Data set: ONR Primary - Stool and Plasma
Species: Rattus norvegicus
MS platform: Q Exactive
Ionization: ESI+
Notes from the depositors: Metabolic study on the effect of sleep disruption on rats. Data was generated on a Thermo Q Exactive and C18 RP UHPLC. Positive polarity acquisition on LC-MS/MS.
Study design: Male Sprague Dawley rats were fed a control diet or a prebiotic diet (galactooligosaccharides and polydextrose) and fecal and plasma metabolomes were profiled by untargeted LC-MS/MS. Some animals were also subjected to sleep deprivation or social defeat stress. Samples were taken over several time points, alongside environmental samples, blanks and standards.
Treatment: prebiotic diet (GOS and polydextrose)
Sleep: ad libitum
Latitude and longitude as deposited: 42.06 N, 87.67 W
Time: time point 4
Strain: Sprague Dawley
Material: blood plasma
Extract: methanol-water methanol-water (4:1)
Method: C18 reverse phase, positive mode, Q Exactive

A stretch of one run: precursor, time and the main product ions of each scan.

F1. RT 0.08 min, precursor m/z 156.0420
≤ 10 %:
73.938 74.938 108.959 114.966 130.063 132.977
> 10 %:
72.938 74.097 90.948 113.964 115.964 131.974 133.975 156.042

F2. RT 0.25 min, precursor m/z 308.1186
≤ 10 %:
74.097 141.072 192.080
> 10 %:
134.019 140.068 191.040 191.077

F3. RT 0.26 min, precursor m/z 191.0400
≤ 10 %:
62.982 71.983 134.019 174.014 174.033 174.998
> 10 %:
173.030 191.040

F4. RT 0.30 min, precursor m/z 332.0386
≤ 10 %:
62.982 143.031 162.050 164.029 211.072 212.109 214.006
> 10 %:
80.948 164.919 169.986 191.040 211.105 211.996 332.039

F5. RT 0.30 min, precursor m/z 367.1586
≤ 10 %:
74.097 134.019 141.072 192.044 192.080 194.023
> 10 %:
80.948 135.003 140.068 191.040 191.076

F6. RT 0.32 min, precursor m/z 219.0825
≤ 10 %:
84.081 85.029 86.993 90.055 156.066 160.054 202.055 203.040
> 10 %:
62.982 87.978 159.050 162.050 177.061 219.083

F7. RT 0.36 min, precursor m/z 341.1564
≤ 10 %:
135.091 141.155 164.932 169.985 280.962
> 10 %:
112.051 154.969 164.029 164.919 212.973 226.045

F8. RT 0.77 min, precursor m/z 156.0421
≤ 10 %:
74.938 108.958 114.965 132.977
> 10 %:
72.938 74.097 90.948 110.072 113.964 115.964 130.063 131.974 133.975 156.042

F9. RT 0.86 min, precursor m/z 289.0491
≤ 10 %:
117.964
> 10 %:
84.960 192.032 217.065 235.076 261.054 279.065

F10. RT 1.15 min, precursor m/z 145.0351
≤ 10 %:
84.960 97.008 121.966 145.035
> 10 %:
118.065 122.019

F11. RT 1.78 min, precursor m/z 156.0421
≤ 10 %:
73.938 74.938 108.958 132.976
> 10 %:
72.938 74.097 90.948 113.964 114.966 115.964 130.063 131.974 133.975 156.042

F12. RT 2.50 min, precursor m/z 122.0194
≤ 10 %:
56.966 62.930 78.998 79.018 80.946 88.024 90.948 99.004 104.009 108.959 116.966
> 10 %:
72.938 97.008 122.019

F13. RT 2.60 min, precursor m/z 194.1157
≤ 10 %:
84.960 107.049 109.046 136.048 159.969
> 10 %:
58.066 135.044 194.117

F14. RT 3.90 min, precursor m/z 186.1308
> 10 %:
61.011 79.022 84.960 93.037 95.016 105.876 163.115

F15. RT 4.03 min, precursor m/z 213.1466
≤ 10 %:
88.076 96.032 131.930 153.973 156.969 164.208
> 10 %:
84.960 149.940 213.145

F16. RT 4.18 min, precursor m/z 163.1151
≤ 10 %:
80.946 96.133 116.966 117.070 118.035
> 10 %:
72.938 90.948 105.034 113.964 131.974 139.982 140.030

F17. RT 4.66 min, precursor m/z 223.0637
> 10 %:
58.066 75.901 84.960 159.152 166.031 176.981 199.996 219.090 223.064

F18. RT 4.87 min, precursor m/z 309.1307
≤ 10 %:
154.824
> 10 %:
309.130

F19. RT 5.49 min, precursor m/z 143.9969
≤ 10 %:
56.966 62.930 97.008 103.956 116.972 120.024 120.965 120.981
> 10 %:
79.018 84.960 88.024 102.971 121.966 122.019

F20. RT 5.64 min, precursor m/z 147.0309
≤ 10 %:
64.928 97.008 102.990 105.954 122.020 123.023 130.029 147.031
> 10 %:
123.965 124.015 142.026

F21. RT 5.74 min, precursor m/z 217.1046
≤ 10 %:
63.033 75.929 80.948 195.772
> 10 %:
157.027 217.105

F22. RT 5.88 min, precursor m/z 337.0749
≤ 10 %:
52.917 58.963 117.075 159.936 193.869
> 10 %:
337.074

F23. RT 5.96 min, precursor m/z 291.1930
≤ 10 %:
50.897 52.344 63.814 69.109 83.196 141.200 277.505
> 10 %:
291.193

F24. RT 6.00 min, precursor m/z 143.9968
≤ 10 %:
56.966 97.008 103.956 116.972 120.966 120.981 134.013
> 10 %:
62.930 79.018 84.960 88.024 102.971 121.966 122.019

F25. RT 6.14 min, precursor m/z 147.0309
≤ 10 %:
56.966 97.008 105.954 119.086 122.020 125.019 130.029 147.031
> 10 %:
64.928 123.965 124.015 142.025

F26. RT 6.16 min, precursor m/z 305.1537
≤ 10 %:
56.966 224.279 305.156
> 10 %:
90.977 259.121 277.132

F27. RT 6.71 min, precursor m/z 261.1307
≤ 10 %:
54.062 132.005 210.913 232.840 254.788 256.883
> 10 %:
84.960 261.131

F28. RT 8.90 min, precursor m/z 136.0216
≤ 10 %:
72.918 95.061 96.069
> 10 %:
109.076 136.022

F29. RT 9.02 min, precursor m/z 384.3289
≤ 10 %:
64.939 69.032 138.919 149.823 344.941
> 10 %:
92.053 384.330

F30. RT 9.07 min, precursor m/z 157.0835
≤ 10 %:
135.871
> 10 %:
74.938 92.949 102.092 115.964 133.975 157.084

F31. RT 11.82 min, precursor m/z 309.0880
≤ 10 %:
77.900 227.033 229.014 287.742 309.088
> 10 %:
90.977 228.018 268.061
